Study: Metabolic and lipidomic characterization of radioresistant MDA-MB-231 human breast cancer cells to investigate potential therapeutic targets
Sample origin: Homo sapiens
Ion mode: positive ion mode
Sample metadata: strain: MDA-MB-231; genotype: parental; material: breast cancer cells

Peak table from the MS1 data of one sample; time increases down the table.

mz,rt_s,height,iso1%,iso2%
832.9,81,2.3e4,-,-
896.9,81,2.2e4,-,-
775.0,81,2.1e4,-,-
1037.7,81,2.0e4,97,-
584.7,81,1.8e4,-,-
576.4,81,2.8e4,-,-
703.5,81,2.6e4,-,-
772.6,81,2.0e4,-,-
1044.1,81,1.9e4,85,-
780.5,81,1.9e4,-,-
626.7,81,1.8e4,-,-
820.9,81,2.3e4,-,-
783.0,81,2.1e4,-,-
776.5,81,2.1e4,-,-
843.9,81,2.0e4,-,-
631.0,81,1.8e4,-,-
766.4,81,1.8e4,-,-
623.1,81,1.8e4,-,-
808.8,81,2.9e4,-,-
706.6,81,2.2e4,57,-
834.8,81,2.2e4,-,-
796.3,81,1.9e4,-,-
1043.5,81,1.8e4,-,-
564.2,81,3.0e4,-,-
762.6,81,2.8e4,-,-
833.2,81,2.4e4,-,-
810.5,81,2.4e4,70,-
627.0,81,2.2e4,-,-
735.7,81,2.2e4,-,-
608.2,81,1.9e4,-,-
1113.2,81,1.9e4,-,-
1033.0,81,1.9e4,-,-
607.5,81,1.8e4,-,-
824.8,81,1.7e4,-,-
1169.6,81,1.6e4,-,-
816.4,81,2.4e4,-,-
750.5,81,1.8e4,-,-
532.2,81,3.2e4,-,-
805.0,81,3.0e4,-,-
592.7,81,2.6e4,-,-
822.5,81,2.1e4,-,-
776.3,81,2.0e4,-,-
843.5,81,2.0e4,-,-
1072.5,81,1.7e4,-,-
1044.6,81,1.7e4,-,-
563.4,82,3.2e4,-,-
1168.3,82,2.4e4,-,-
576.9,82,2.4e4,-,-
704.5,82,2.3e4,-,-
707.5,82,2.1e4,-,-
1040.2,82,1.9e4,-,-
594.1,82,2.9e4,-,-
596.9,82,1.8e4,-,-
837.3,82,1.8e4,-,-
1040.8,82,1.6e4,-,-
676.3,82,2.6e4,-,-
828.6,82,2.6e4,-,-
748.6,82,2.3e4,-,-
685.2,82,2.0e4,-,-
612.1,82,2.0e4,-,-
615.2,82,1.9e4,-,-
792.4,82,1.8e4,-,-
1015.3,82,1.7e4,-,-
822.1,82,1.6e4,-,-
1037.0,82,2.3e4,-,-
686.1,82,2.0e4,-,-
677.2,82,1.9e4,-,-
586.1,82,1.8e4,-,-
744.5,82,1.7e4,-,-
763.2,82,1.6e4,-,-
734.5,82,3.3e4,-,-
797.6,82,2.2e4,-,-
768.2,82,2.1e4,-,-
744.5,82,2.0e4,-,-
676.1,82,1.9e4,-,-
584.7,82,1.9e4,-,-
622.4,82,1.9e4,-,-
1069.5,82,1.7e4,-,-
1042.8,82,1.7e4,-,-
1056.1,82,1.6e4,-,-
791.3,82,2.2e4,-,-
797.2,82,2.0e4,-,-
824.4,82,1.7e4,-,-
794.5,82,2.6e4,-,-
1169.6,82,2.0e4,109,-
783.3,82,1.9e4,-,-
612.3,82,1.8e4,-,-
1039.4,82,1.7e4,80,-
706.5,82,2.8e4,62,-
782.7,82,2.7e4,-,-
799.5,82,2.3e4,-,-
1037.6,82,2.2e4,-,-
757.8,82,2.0e4,-,-
639.4,82,2.0e4,-,-
809.9,82,1.8e4,-,-
1055.5,82,1.8e4,-,-
565.0,82,1.7e4,-,-
796.1,83,2.8e4,-,-
831.8,83,2.7e4,-,-
774.6,83,2.6e4,-,-
1057.4,83,1.7e4,102,-
790.3,83,2.8e4,-,-
810.7,83,2.3e4,-,-
744.5,83,2.0e4,-,-
769.4,83,1.8e4,-,-
718.5,83,3.2e4,-,-
1034.9,83,2.6e4,-,-
730.5,83,2.5e4,-,-
671.1,83,2.3e4,-,-
585.5,83,1.7e4,-,-
648.4,83,1.7e4,-,-
578.2,83,2.9e4,-,-
564.2,83,2.5e4,-,-
746.2,83,2.3e4,-,-
684.0,83,2.2e4,-,-
815.6,83,2.2e4,-,-
747.5,83,1.9e4,-,-
836.5,83,1.8e4,-,-
613.1,83,1.8e4,-,-
817.9,83,3.1e4,-,-
609.6,83,2.6e4,-,-
815.0,83,2.3e4,-,-
1043.1,83,1.8e4,-,-
794.9,83,1.8e4,-,-
1035.8,83,2.8e4,96,-
508.7,83,2.7e4,-,-
625.3,83,1.7e4,-,-
578.9,83,3.3e4,-,-
508.9,83,2.1e4,-,-
624.9,83,2.0e4,-,-
775.1,83,1.9e4,-,-
794.1,83,1.8e4,-,-
719.9,83,2.2e4,-,-
612.3,83,2.0e4,-,-
986.2,83,1.9e4,-,-
836.3,83,1.8e4,-,-
616.0,83,1.6e4,-,-
808.4,84,2.9e4,-,-
606.8,84,2.0e4,-,-
672.7,84,1.6e4,-,-
1019.9,84,1.6e4,-,-
1057.0,84,1.6e4,-,-
608.7,84,3.3e4,-,-
895.6,84,3.1e4,-,-
565.2,84,2.0e4,-,-
687.1,84,2.2e4,-,-
812.7,84,2.0e4,-,-
812.0,84,1.9e4,-,-
813.5,84,1.8e4,-,-
842.7,84,1.6e4,-,-
805.1,84,2.9e4,-,-
1036.4,84,2.7e4,-,-
1168.3,84,2.3e4,71,-
1013.8,84,3.2e4,-,-
733.7,84,3.1e4,-,-
608.1,84,2.0e4,-,-
626.1,84,2.0e4,-,-
735.5,84,2.0e4,-,-
617.1,84,1.8e4,-,-
679.7,84,1.8e4,-,-
837.3,84,1.6e4,-,-
522.5,84,1.6e4,-,-
816.9,84,3.1e4,-,-
768.6,84,2.7e4,74,-
791.1,84,1.8e4,-,-
601.0,84,1.7e4,-,-
622.8,84,1.6e4,-,-
550.8,84,1.6e4,-,-
816.9,84,3.0e4,-,-
799.5,84,2.0e4,-,-
607.1,84,2.0e4,-,-
1009.8,84,1.9e4,-,-
780.5,84,1.7e4,-,-
600.6,84,1.6e4,-,-
960.1,84,1.6e4,-,-
576.9,85,3.3e4,-,-
684.1,85,2.7e4,-,-
576.1,85,2.2e4,-,-
808.8,85,1.8e4,-,-
824.8,85,1.7e4,-,-
1028.6,85,1.7e4,-,-
985.7,85,2.2e4,-,-
522.8,85,2.0e4,-,-
533.1,85,1.9e4,-,-
583.1,85,1.8e4,-,-
825.7,85,1.7e4,65,-
1008.7,85,2.3e4,-,-
944.0,85,2.0e4,-,-
1034.5,85,1.9e4,-,-
670.5,85,1.7e4,-,-
772.9,85,1.7e4,-,-
1037.8,85,1.6e4,-,-
611.4,85,2.8e4,-,-
747.5,85,2.2e4,-,-
1041.7,85,1.8e4,-,-
809.3,85,2.5e4,-,-
576.6,85,2.4e4,-,-
895.3,85,2.1e4,-,-
796.8,85,2.1e4,-,-
626.4,85,1.9e4,-,-
757.7,85,1.7e4,-,-
669.0,85,1.7e4,-,-
607.6,85,1.6e4,-,-
1071.3,85,1.6e4,-,-
608.8,85,3.0e4,-,-
797.5,85,2.1e4,-,-
834.8,85,2.0e4,-,-
945.0,85,2.0e4,-,-
763.4,85,1.9e4,-,-
792.5,85,1.9e4,-,-
1036.8,85,1.8e4,-,-
537.6,85,1.7e4,-,-
763.0,85,1.8e4,-,-
897.7,85,1.7e4,-,-
897.4,85,1.6e4,-,-
579.4,85,2.7e4,-,-
820.5,85,2.6e4,-,-
1037.5,85,2.3e4,-,-
985.2,85,2.2e4,76,-
508.8,85,2.2e4,-,-
612.9,85,1.9e4,-,-
504.6,85,1.9e4,-,-
676.2,85,1.7e4,-,-
1088.4,85,1.7e4,-,-
810.5,85,2.7e4,-,-
1014.5,85,2.6e4,-,-
735.0,85,2.1e4,-,-
824.4,85,2.1e4,-,-
617.0,85,2.0e4,-,-
686.0,85,2.0e4,60,-
776.6,85,1.7e4,-,-
796.8,86,2.6e4,-,-
831.9,86,2.5e4,-,-
594.0,86,2.5e4,-,-
806.4,86,2.4e4,66,-
824.4,86,2.3e4,-,-
615.0,86,1.8e4,-,-
842.9,86,1.7e4,-,-
690.5,86,1.6e4,-,-
808.6,86,3.0e4,-,-
564.5,86,2.3e4,-,-
585.0,86,2.3e4,-,-
833.2,86,2.2e4,-,-
680.2,86,2.0e4,51,-
627.0,86,2.0e4,-,-
579.6,86,1.9e4,-,-
1042.3,86,1.8e4,-,-
835.5,86,1.7e4,-,-
505.5,86,1.6e4,-,-
1069.1,86,1.6e4,-,-
820.9,86,2.7e4,-,-
807.4,86,2.0e4,-,-
806.4,86,1.9e4,-,-
677.1,86,1.7e4,-,-
831.2,86,1.6e4,-,-
785.3,86,3.4e4,-,-
532.2,86,3.2e4,53,-
595.5,86,3.1e4,-,-
703.8,86,2.6e4,-,-
835.2,86,2.2e4,-,-
1069.9,86,1.9e4,78,-
586.3,86,1.8e4,-,-
626.0,86,1.7e4,-,-
707.4,86,1.6e4,-,-
843.9,86,1.6e4,-,-
641.0,86,1.6e4,-,-
815.2,86,2.9e4,-,-
1014.3,86,2.7e4,-,-
721.4,86,2.3e4,-,-
704.7,86,2.3e4,-,-
943.7,86,2.2e4,75,-
686.2,86,2.0e4,-,-
1034.8,86,1.9e4,-,-
590.8,86,1.6e4,-,-
1009.1,86,3.0e4,-,-
1035.9,86,2.3e4,-,-
775.1,86,2.2e4,-,-
719.5,86,2.2e4,-,-
612.0,86,2.2e4,-,-
626.3,86,2.1e4,-,-
776.3,86,1.9e4,-,-
773.2,86,1.8e4,-,-
1044.7,86,1.7e4,-,-
734.3,86,2.6e4,-,-
784.0,86,2.5e4,-,-
798.6,86,2.3e4,-,-
624.9,86,2.3e4,-,-
612.0,86,2.1e4,-,-
754.5,86,2.0e4,-,-
562.7,86,2.0e4,-,-
625.1,86,1.8e4,-,-
537.3,86,1.6e4,-,-
1036.6,87,2.6e4,-,-
821.2,87,2.3e4,-,-
531.8,87,2.1e4,-,-
480.5,87,2.0e4,-,-
822.9,87,1.8e4,-,-
626.0,87,1.8e4,-,-
622.5,87,1.8e4,-,-
730.7,87,1.7e4,-,-
811.5,87,2.5e4,-,-
794.2,87,2.5e4,-,-
895.0,87,2.2e4,-,-
826.2,87,1.9e4,-,-
795.9,87,1.8e4,-,-
561.2,87,1.7e4,-,-
813.4,87,1.7e4,-,-
1057.8,87,1.6e4,-,-
564.1,87,2.8e4,-,-
810.5,87,2.5e4,-,-
832.5,87,2.4e4,-,-
944.2,87,2.1e4,-,-
985.0,87,1.9e4,-,-
894.3,87,1.7e4,-,-
718.7,87,2.3e4,-,-
770.4,87,2.1e4,-,-
822.3,87,1.8e4,-,-
777.3,87,2.2e4,-,-
676.4,87,2.0e4,-,-
825.4,87,2.0e4,-,-
1043.5,87,2.0e4,-,-
789.7,87,3.3e4,-,-
810.8,87,3.0e4,-,-
576.5,87,2.8e4,-,-
577.9,87,2.8e4,-,-
794.5,87,2.5e4,-,-
704.4,87,2.3e4,-,-
748.6,87,2.1e4,73,-
598.7,87,1.8e4,-,-
817.5,87,2.7e4,-,-
706.5,87,2.6e4,-,-
1169.3,87,2.4e4,-,-
585.2,87,2.4e4,-,-
600.8,87,1.8e4,-,-
598.6,87,1.8e4,-,-
601.1,87,1.8e4,-,-
798.4,87,2.6e4,-,-
796.6,87,2.3e4,-,-
608.3,87,2.2e4,-,-
894.6,87,1.8e4,-,-
817.3,88,3.2e4,-,-
564.2,88,2.6e4,53,-
734.1,88,2.1e4,-,-
1044.3,88,1.9e4,-,-
1100.4,88,1.7e4,-,-
580.9,88,1.6e4,-,-
593.0,88,2.8e4,-,-
796.2,88,2.1e4,-,-
774.7,88,2.0e4,-,-
826.2,88,2.0e4,81,-
687.1,88,1.9e4,-,-
791.0,88,1.9e4,-,-
811.8,88,1.7e4,-,-
590.5,88,1.7e4,-,-
718.8,88,2.2e4,-,-
897.0,88,2.0e4,-,-
769.6,88,1.8e4,-,-
836.0,88,1.6e4,-,-
684.1,88,2.5e4,-,-
821.5,88,2.3e4,-,-
562.4,88,2.0e4,-,-
596.3,88,1.8e4,-,-
825.6,88,1.7e4,-,-
670.6,88,1.6e4,-,-
822.2,88,2.0e4,-,-
772.6,88,1.9e4,-,-
792.8,88,1.8e4,-,-
1037.9,88,1.7e4,-,-
609.2,88,2.4e4,-,-
632.9,88,2.1e4,-,-
1042.1,88,2.1e4,-,-
537.2,88,1.9e4,-,-
703.7,88,1.7e4,-,-
592.7,88,2.4e4,-,-
532.3,88,3.1e4,41,-
1033.4,88,2.0e4,-,-
750.4,88,1.9e4,-,-
774.5,89,2.4e4,-,-
1037.2,89,2.1e4,-,-
896.7,89,2.8e4,-,-
595.8,89,2.5e4,-,-
768.5,89,2.5e4,51,-
797.5,89,2.0e4,-,-
846.4,89,2.0e4,-,-
985.7,89,2.0e4,-,-
615.2,89,1.8e4,-,-
1008.2,89,1.7e4,-,-
533.1,89,1.6e4,-,-
746.7,89,3.1e4,49,-
896.0,89,2.5e4,61,-
610.0,89,2.5e4,-,-
1169.4,89,2.3e4,-,-
1035.2,89,1.9e4,-,-
821.8,89,1.8e4,-,-
822.8,89,2.3e4,-,-
686.1,89,2.1e4,-,-
799.7,89,2.0e4,-,-
1035.6,89,1.8e4,-,-
719.6,89,1.7e4,-,-
816.6,89,2.4e4,-,-
